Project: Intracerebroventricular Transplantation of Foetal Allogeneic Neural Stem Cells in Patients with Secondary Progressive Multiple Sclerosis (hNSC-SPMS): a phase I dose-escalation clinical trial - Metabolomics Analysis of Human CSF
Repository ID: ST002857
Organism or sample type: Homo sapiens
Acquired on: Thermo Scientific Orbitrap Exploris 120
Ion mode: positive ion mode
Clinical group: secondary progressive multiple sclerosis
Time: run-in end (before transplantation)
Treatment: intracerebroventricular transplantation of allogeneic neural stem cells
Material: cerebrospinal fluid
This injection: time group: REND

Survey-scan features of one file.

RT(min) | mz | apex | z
2.11 | 270.3156 | 2.6e5 | -
2.11 | 308.2220 | 1.6e5 | -
2.11 | 407.3461 | 1.3e5 | -
2.11 | 247.1665 | 1.3e5 | -
2.11 | 265.1773 | 9.3e4 | -
2.11 | 230.0474 | 8.0e4 | -
2.11 | 338.3418 | 7.8e4 | -
2.11 | 103.9556 | 5.8e5 | -
2.11 | 272.2221 | 2.8e5 | -
2.11 | 522.3558 | 2.1e5 | -
2.11 | 505.3350 | 1.3e5 | -
2.11 | 155.1431 | 7.9e4 | -
2.11 | 100.1123 | 7.3e4 | -
2.11 | 520.3411 | 7.0e4 | -
2.11 | 75.0998 | 5.8e4 | -
2.11 | 340.3575 | 5.5e4 | -
2.11 | 193.1587 | 7.6e5 | -
2.11 | 175.1481 | 5.3e5 | -
2.11 | 229.1799 | 2.0e5 | -
2.11 | 152.0706 | 1.4e5 | -
2.11 | 374.3266 | 1.1e5 | -
2.11 | 263.1618 | 1.1e5 | -
2.11 | 88.0758 | 9.5e4 | -
2.11 | 312.2534 | 7.1e4 | -
2.11 | 635.1489 | 6.3e4 | -
2.11 | 311.2217 | 5.9e4 | -
2.12 | 257.1722 | 1.4e5 | -
2.12 | 84.0809 | 9.6e4 | -
2.12 | 285.2062 | 6.4e4 | -
2.12 | 411.7584 | 5.2e4 | -
2.12 | 240.1959 | 7.0e5 | -
2.12 | 191.1642 | 4.7e5 | -
2.12 | 285.1673 | 3.2e5 | -
2.12 | 772.5858 | 3.2e5 | -
2.12 | 744.5914 | 2.8e5 | 1
2.12 | 797.6253 | 1.7e5 | 1
2.12 | 139.1118 | 1.2e5 | -
2.12 | 157.1223 | 1.1e5 | -
2.12 | 747.5739 | 1.0e5 | -
2.12 | 718.5751 | 8.7e4 | -
2.12 | 255.1592 | 7.8e4 | -
2.12 | 815.6922 | 6.5e4 | -
2.12 | 185.1535 | 5.3e4 | -
2.13 | 159.9692 | 7.8e5 | -
2.13 | 812.6171 | 7.6e5 | -
2.13 | 207.0320 | 7.6e5 | -
2.13 | 518.3220 | 6.5e5 | 1
2.13 | 834.6015 | 6.5e5 | 1
2.13 | 754.5362 | 5.9e5 | 1
2.13 | 225.0429 | 5.9e5 | -
2.13 | 876.5704 | 5.3e5 | 1
2.13 | 874.5551 | 5.0e5 | 1
2.13 | 766.5750 | 5.0e5 | 1
2.13 | 816.5886 | 4.9e5 | 1
2.13 | 180.9898 | 4.7e5 | -
2.13 | 158.9641 | 4.5e5 | -
2.13 | 790.5730 | 4.2e5 | 1
2.13 | 262.1778 | 3.9e5 | -
2.13 | 135.0030 | 3.4e5 | -
2.13 | 751.5729 | 3.2e5 | 1
2.13 | 753.5892 | 3.0e5 | -
2.13 | 789.6209 | 3.0e5 | -
2.13 | 140.0683 | 2.9e5 | -
2.13 | 792.5908 | 2.7e5 | -
2.13 | 812.6723 | 2.7e5 | -
2.13 | 725.5573 | 2.4e5 | -
2.13 | 756.5529 | 2.3e5 | 1
2.13 | 265.0898 | 2.2e5 | -
2.13 | 833.6512 | 2.2e5 | 1
2.13 | 788.5582 | 2.1e5 | -
2.13 | 818.6060 | 2.1e5 | 1
2.13 | 138.9954 | 2.0e5 | -
2.13 | 249.0585 | 2.0e5 | -
2.13 | 804.5525 | 1.9e5 | -
2.13 | 856.5831 | 1.9e5 | 1
2.13 | 900.5703 | 1.9e5 | -
2.13 | 304.8943 | 1.8e5 | -
2.13 | 807.6356 | 1.8e5 | -
2.13 | 186.9809 | 1.7e5 | -
2.13 | 916.5266 | 1.7e5 | -
2.13 | 139.9633 | 1.7e5 | -
2.13 | 835.6668 | 1.6e5 | -
2.13 | 764.5572 | 1.6e5 | -
2.13 | 183.9858 | 1.4e5 | -
2.13 | 768.5522 | 1.4e5 | -
2.13 | 208.0319 | 1.4e5 | -
2.13 | 181.9882 | 1.1e5 | -
2.13 | 281.1055 | 1.1e5 | -
2.13 | 799.6694 | 1.0e5 | 1
2.13 | 717.5913 | 1.0e5 | -
2.13 | 818.5676 | 1.0e5 | -
2.13 | 801.0535 | 8.6e4 | -
2.13 | 775.6046 | 8.1e4 | -
2.13 | 263.0562 | 5.0e5 | -
2.13 | 272.2584 | 9.2e4 | -
2.13 | 296.2585 | 6.5e4 | -
2.13 | 815.5527 | 6.0e4 | -
2.14 | 259.0941 | 5.2e5 | -
2.14 | 151.1117 | 3.5e5 | -
2.14 | 298.1108 | 1.9e5 | -
